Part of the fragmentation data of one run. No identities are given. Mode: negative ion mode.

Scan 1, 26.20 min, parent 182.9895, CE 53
m/z 68.996, 100; 112.987, 27.

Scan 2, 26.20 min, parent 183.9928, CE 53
m/z 57.976, 17; 68.996, 100; 69.999, 58; 74.990, 6; 82.103, 7; 112.987, 15; 113.991, 29.

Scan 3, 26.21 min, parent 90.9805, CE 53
m/z 50.760, 79; 67.497, 100; 69.404, 85.

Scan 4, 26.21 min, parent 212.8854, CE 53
m/z 61.988, 79; 104.070, 11; 118.086, 10; 120.900, 100; 140.175, 9; 184.904, 20.

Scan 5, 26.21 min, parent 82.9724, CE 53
m/z 50.922, 80; 53.517, 87; 54.497, 76; 59.329, 100; 69.091, 87.

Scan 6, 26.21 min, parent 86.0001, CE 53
m/z 52.733, 19; 52.792, 18; 54.271, 18; 54.804, 21; 56.344, 18; 60.291, 20; 62.305, 21; 69.393, 20; 86.000, 100.

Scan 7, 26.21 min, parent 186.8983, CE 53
m/z 61.988, 100; 91.991, 5; 122.896, 47; 186.899, 8.

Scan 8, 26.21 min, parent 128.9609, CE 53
m/z 67.384, 16; 84.944, 100; 91.992, 26.

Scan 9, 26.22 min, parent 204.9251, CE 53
m/z 60.976, 10; 61.988, 100; 63.932, 9; 91.992, 15; 133.964, 13.

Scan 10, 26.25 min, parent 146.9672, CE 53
m/z 61.988, 100.

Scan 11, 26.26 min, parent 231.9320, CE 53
m/z 61.988, 100; 91.991, 10; 95.100, 4; 99.927, 9; 111.095, 5; 121.937, 4; 159.134, 5; 196.904, 5.

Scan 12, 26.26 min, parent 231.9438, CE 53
m/z 59.058, 4; 61.988, 100; 91.993, 10; 99.927, 10.

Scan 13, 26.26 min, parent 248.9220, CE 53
m/z 82.114, 41; 99.927, 100; 117.981, 40; 202.173, 52; 208.183, 52; 228.264, 46.

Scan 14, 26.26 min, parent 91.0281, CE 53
m/z 51.191, 78; 58.526, 79; 62.652, 86; 81.943, 100.

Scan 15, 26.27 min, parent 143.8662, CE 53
m/z 59.203, 88; 61.109, 88; 75.871, 93; 77.414, 86; 81.261, 100; 95.071, 94; 117.645, 98.

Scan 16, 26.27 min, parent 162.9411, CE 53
m/z 52.936, 9; 61.988, 100; 75.043, 10; 91.990, 12; 158.908, 12.

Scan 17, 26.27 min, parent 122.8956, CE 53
m/z 55.428, 84; 58.405, 88; 63.791, 80; 73.226, 86; 104.354, 100.

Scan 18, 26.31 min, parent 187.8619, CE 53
m/z 61.988, 100; 141.869, 70; 159.880, 47; 187.862, 7.

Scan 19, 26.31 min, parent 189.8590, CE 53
m/z 61.988, 100; 143.867, 63; 161.877, 48; 189.860, 6.

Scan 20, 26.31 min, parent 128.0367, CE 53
m/z 55.319, 11; 59.381, 9; 68.177, 9; 82.030, 10; 91.989, 10; 95.288, 10; 128.037, 100.

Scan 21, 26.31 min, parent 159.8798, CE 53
m/z 61.988, 67; 91.991, 26; 114.094, 11; 141.869, 100; 142.904, 12; 159.880, 89.

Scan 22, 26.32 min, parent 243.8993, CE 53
m/z 61.988, 100; 84.952, 3; 86.408, 3; 103.921, 3; 111.255, 3; 201.385, 3.

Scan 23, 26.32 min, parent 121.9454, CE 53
m/z 61.988, 100; 68.943, 6; 91.990, 8; 95.945, 5; 98.071, 6.

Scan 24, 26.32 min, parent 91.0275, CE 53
m/z 50.910, 92; 63.073, 88; 78.054, 100; 80.924, 95; 87.048, 90.

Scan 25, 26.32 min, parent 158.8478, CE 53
m/z 59.865, 19; 71.275, 20; 75.222, 22; 76.748, 20; 91.991, 34; 128.090, 23; 158.848, 100.

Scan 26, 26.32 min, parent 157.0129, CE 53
m/z 54.987, 36; 78.960, 43; 89.025, 100; 91.992, 67.

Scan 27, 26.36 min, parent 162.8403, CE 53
m/z 61.988, 20; 68.441, 2; 69.209, 2; 78.707, 2; 82.513, 2; 91.734, 2; 91.990, 2; 93.661, 2; 110.557, 2; 134.717, 2; 162.840, 100.

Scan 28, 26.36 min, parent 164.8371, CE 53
m/z 57.996, 6; 61.989, 9; 91.993, 11; 134.051, 7; 141.837, 8; 164.837, 100.

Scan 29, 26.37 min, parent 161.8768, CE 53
m/z 52.901, 10; 61.989, 15; 143.867, 100; 161.877, 59.

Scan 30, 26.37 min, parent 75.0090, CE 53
m/z 52.123, 10; 63.237, 10; 65.382, 11; 66.716, 11; 67.558, 11; 68.918, 11; 75.009, 100.

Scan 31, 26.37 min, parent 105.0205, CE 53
m/z 53.986, 23; 59.014, 100; 59.080, 21; 61.061, 26; 91.992, 32.

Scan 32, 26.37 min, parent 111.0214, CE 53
m/z 70.889, 50; 78.959, 86; 91.993, 100; 111.021, 98.

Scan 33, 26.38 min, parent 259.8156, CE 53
m/z 87.076, 36; 91.992, 100; 103.040, 41; 204.886, 69; 216.174, 44; 221.844, 51; 223.843, 47.

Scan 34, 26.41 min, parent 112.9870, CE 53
m/z 68.996, 100; 112.987, 3.

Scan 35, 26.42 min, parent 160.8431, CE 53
m/z 57.667, 1; 64.064, 2; 81.646, 2; 160.844, 100.

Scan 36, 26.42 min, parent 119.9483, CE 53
m/z 61.988, 100; 91.992, 4.

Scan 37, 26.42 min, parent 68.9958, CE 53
m/z 54.867, 100; 60.663, 95.

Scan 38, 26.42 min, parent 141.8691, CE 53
m/z 67.306, 75; 75.384, 85; 78.890, 90; 80.244, 79; 84.661, 93; 125.106, 100; 137.988, 80.

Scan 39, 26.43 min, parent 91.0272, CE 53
m/z 51.650, 79; 75.145, 68; 87.928, 100.

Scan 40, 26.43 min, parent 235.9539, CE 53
m/z 57.001, 5; 59.080, 5; 61.962, 6; 61.988, 100; 66.912, 5.

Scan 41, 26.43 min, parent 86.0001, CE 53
m/z 53.530, 100; 70.270, 88; 82.068, 90.

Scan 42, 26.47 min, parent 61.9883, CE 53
m/z 61.988, 100.

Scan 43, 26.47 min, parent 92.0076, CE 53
m/z 56.654, 71; 65.514, 75; 69.076, 89; 69.499, 98; 69.580, 100; 88.955, 79.

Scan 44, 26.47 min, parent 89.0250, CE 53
m/z 53.924, 2; 58.939, 2; 71.014, 3; 87.010, 3; 89.025, 100.

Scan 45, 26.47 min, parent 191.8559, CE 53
m/z 61.988, 100; 63.993, 4; 83.934, 4; 91.992, 5; 104.114, 4; 145.864, 47; 163.874, 41; 191.856, 6.

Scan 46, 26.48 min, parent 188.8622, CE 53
m/z 61.988, 100; 63.963, 7; 124.893, 20; 142.870, 38; 160.192, 8; 160.881, 22.

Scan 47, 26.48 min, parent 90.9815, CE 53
m/z 50.031, 96; 50.680, 96; 58.277, 100.

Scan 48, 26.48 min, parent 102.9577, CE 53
m/z 51.354, 87; 59.794, 91; 64.464, 96; 70.014, 100; 74.725, 96; 79.861, 93; 98.605, 96.

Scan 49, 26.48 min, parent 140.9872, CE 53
m/z 52.816, 64; 53.391, 62; 59.160, 78; 59.737, 64; 65.035, 65; 90.754, 68; 91.991, 100; 115.501, 76.

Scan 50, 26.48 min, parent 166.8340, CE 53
m/z 54.634, 37; 68.145, 37; 68.996, 100; 91.993, 49; 118.476, 41; 128.259, 46; 166.834, 48.

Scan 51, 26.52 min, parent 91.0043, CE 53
m/z 51.032, 69; 57.997, 81; 69.018, 97; 69.069, 79; 69.913, 86; 73.088, 74; 73.965, 85; 78.010, 83; 83.058, 100.

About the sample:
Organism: Mus musculus
Mass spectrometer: Thermo Q Exactive Orbitrap
Sample: material: duodenum intestinal content; treatment: vehicle (saline); time: 4 h after injection; sample source: Intestinal content; chromatography: HILIC; Merck SeQuant ZIC-HILIC (150 x 2.1 mm, 5 µm); treatment group: Vehicle
Dataset: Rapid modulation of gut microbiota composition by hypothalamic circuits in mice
